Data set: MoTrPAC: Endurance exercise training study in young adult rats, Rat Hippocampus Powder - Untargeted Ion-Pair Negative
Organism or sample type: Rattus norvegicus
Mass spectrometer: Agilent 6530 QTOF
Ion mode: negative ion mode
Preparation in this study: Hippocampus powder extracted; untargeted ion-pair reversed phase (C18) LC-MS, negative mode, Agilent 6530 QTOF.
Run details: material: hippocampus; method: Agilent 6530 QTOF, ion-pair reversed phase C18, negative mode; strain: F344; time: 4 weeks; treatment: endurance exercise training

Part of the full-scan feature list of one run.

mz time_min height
847.189 1.43 2.0e3
889.236 1.43 1.8e3
1072.299 1.43 1.6e3
941.231 1.43 1.6e3
706.169 1.43 1.5e3
732.090 1.43 1.5e3
961.296 1.43 1.4e3
1046.226 1.43 1.4e3
1102.316 1.43 1.4e3
976.175 1.43 1.3e3
1171.270 1.43 1.2e3
422.051 1.45 3.6e3
899.187 1.45 3.2e3
1040.205 1.45 3.1e3
606.118 1.45 3.0e3
563.070 1.45 2.6e3
998.157 1.45 2.5e3
1181.222 1.45 2.2e3
857.140 1.45 2.1e3
1159.241 1.45 2.0e3
915.159 1.45 2.0e3
1139.177 1.45 1.9e3
1056.175 1.45 1.8e3
774.137 1.45 1.8e3
1014.129 1.45 1.5e3
873.109 1.45 1.5e3
566.164 1.45 1.2e3
1145.199 1.45 1.2e3
1155.151 1.45 1.2e3
1082.250 1.46 1.8e3
1078.159 1.46 1.5e3
1062.184 1.46 1.3e3
116.072 1.46 1.3e3
1036.110 1.46 1.3e3
1020.143 1.46 1.2e3
1098.221 1.46 1.1e3
971.246 1.48 2.4e3
465.101 1.48 2.2e3
1112.265 1.48 2.1e3
1134.247 1.48 1.5e3
1148.126 1.48 1.4e3
689.208 1.48 1.2e3
647.163 1.50 5.0e3
929.201 1.50 4.8e3
925.107 1.50 3.3e3
506.144 1.50 2.9e3
174.041 1.50 2.7e3
314.028 1.50 2.5e3
1108.172 1.50 2.2e3
790.099 1.50 1.9e3
967.153 1.50 1.9e3
486.078 1.50 1.8e3
830.227 1.50 1.6e3
669.145 1.50 1.5e3
1089.111 1.50 1.4e3
973.164 1.50 1.2e3
1070.219 1.51 5.1e3
627.098 1.51 5.1e3
909.135 1.51 5.0e3
951.182 1.51 3.6e3
1092.201 1.51 3.4e3
810.164 1.51 2.9e3
643.070 1.51 2.9e3
826.135 1.51 1.8e3
1130.153 1.51 1.6e3
989.133 1.51 1.6e3
969.070 1.51 1.6e3
802.058 1.51 1.4e3
1152.137 1.51 1.4e3
1114.182 1.51 1.4e3
1084.089 1.51 1.4e3
1126.143 1.51 1.2e3
649.081 1.51 1.2e3
993.227 1.51 1.1e3
746.135 1.53 3.9e3
1066.124 1.53 3.0e3
931.116 1.53 2.0e3
704.088 1.55 5.1e3
1169.191 1.55 4.7e3
1088.106 1.55 3.2e3
926.109 1.55 1.1e3
953.106 1.55 1.1e3
1191.173 1.56 4.6e3
303.013 1.56 4.6e3
986.125 1.56 4.2e3
601.021 1.56 4.1e3
585.051 1.56 3.8e3
742.040 1.56 3.3e3
1072.135 1.56 2.4e3
1110.088 1.56 1.6e3
965.056 1.56 1.5e3
1104.076 1.56 1.2e3
1144.027 1.56 1.1e3
1149.126 1.58 4.6e3
867.089 1.58 4.1e3
784.088 1.58 3.8e3
1187.078 1.58 2.7e3
318.987 1.58 2.6e3
1126.058 1.58 1.5e3
943.074 1.58 1.5e3
477.970 1.58 1.3e3
901.026 1.58 1.2e3
1052.071 1.58 1.2e3
760.008 1.58 1.2e3
384.086 1.58 1.1e3
1128.059 1.58 1.1e3
460.005 1.60 4.1e3
1008.107 1.60 3.9e3
883.059 1.60 3.2e3
239.938 1.60 3.0e3
1165.095 1.60 2.9e3
1127.143 1.60 2.8e3
1024.077 1.60 2.7e3
947.089 1.60 2.6e3
1171.109 1.60 2.5e3
1106.075 1.60 1.7e3
1062.026 1.60 1.6e3
910.136 1.60 1.3e3
1105.995 1.60 1.3e3
769.120 1.60 1.2e3
726.069 1.61 4.2e3
764.023 1.61 3.1e3
1046.060 1.61 2.8e3
889.071 1.61 2.3e3
1064.029 1.61 1.7e3
781.990 1.61 1.3e3
618.989 1.61 1.2e3
923.009 1.61 1.2e3
1003.008 1.61 1.1e3
1030.090 1.63 2.4e3
927.022 1.63 1.5e3
770.037 1.63 1.4e3
1101.979 1.63 1.2e3
623.003 1.65 2.9e3
905.040 1.65 2.8e3
383.097 1.65 2.4e3
806.069 1.65 2.2e3
1068.041 1.65 1.9e3
1084.012 1.65 1.4e3
828.049 1.65 1.2e3
779.994 1.65 1.1e3
786.003 1.66 2.7e3
748.052 1.66 2.5e3
607.033 1.66 2.3e3
59.014 1.66 1.6e3
911.052 1.66 1.5e3
481.988 1.66 1.2e3
466.014 1.68 2.0e3
644.985 1.70 1.4e3
801.974 1.70 1.3e3
243.063 1.75 2.1e3
145.061 1.75 1.4e3
173.010 1.75 1.2e3
148.044 1.78 3.5e3
111.020 1.78 2.2e3
306.032 1.78 1.1e3
194.906 1.80 1.4e3
319.078 1.81 2.5e3
222.081 1.81 1.5e3
573.019 1.81 1.2e3
388.037 1.83 1.4e3
477.066 1.83 1.3e3
61.989 1.83 1.3e3
574.942 1.83 1.2e3
563.994 1.85 1.2e3
230.047 1.86 2.5e3
470.039 1.86 1.5e3
143.992 1.86 1.5e3
614.931 1.88 1.2e3
141.018 1.90 3.3e3
480.985 1.90 2.4e3
234.976 1.90 1.4e3
565.995 1.90 1.3e3
374.993 1.91 1.4e3
381.011 1.93 1.6e3
545.012 1.93 1.2e3
398.983 1.93 1.2e3
516.956 1.95 1.2e3
574.957 1.98 1.6e3
580.986 1.98 1.5e3
414.977 1.98 1.5e3
796.954 2.00 1.2e3
299.008 2.01 1.8e3
592.940 2.01 1.8e3
492.956 2.01 1.5e3
293.052 2.01 1.3e3
321.020 2.01 1.2e3
482.985 2.01 1.2e3
479.009 2.03 2.4e3
451.042 2.03 1.6e3
562.988 2.03 1.5e3
1051.947 2.03 1.4e3
656.956 2.03 1.4e3
510.939 2.03 1.4e3
554.988 2.03 1.3e3
397.006 2.05 3.3e3
490.967 2.05 1.8e3
538.998 2.05 1.8e3
498.982 2.05 1.6e3
545.018 2.05 1.5e3
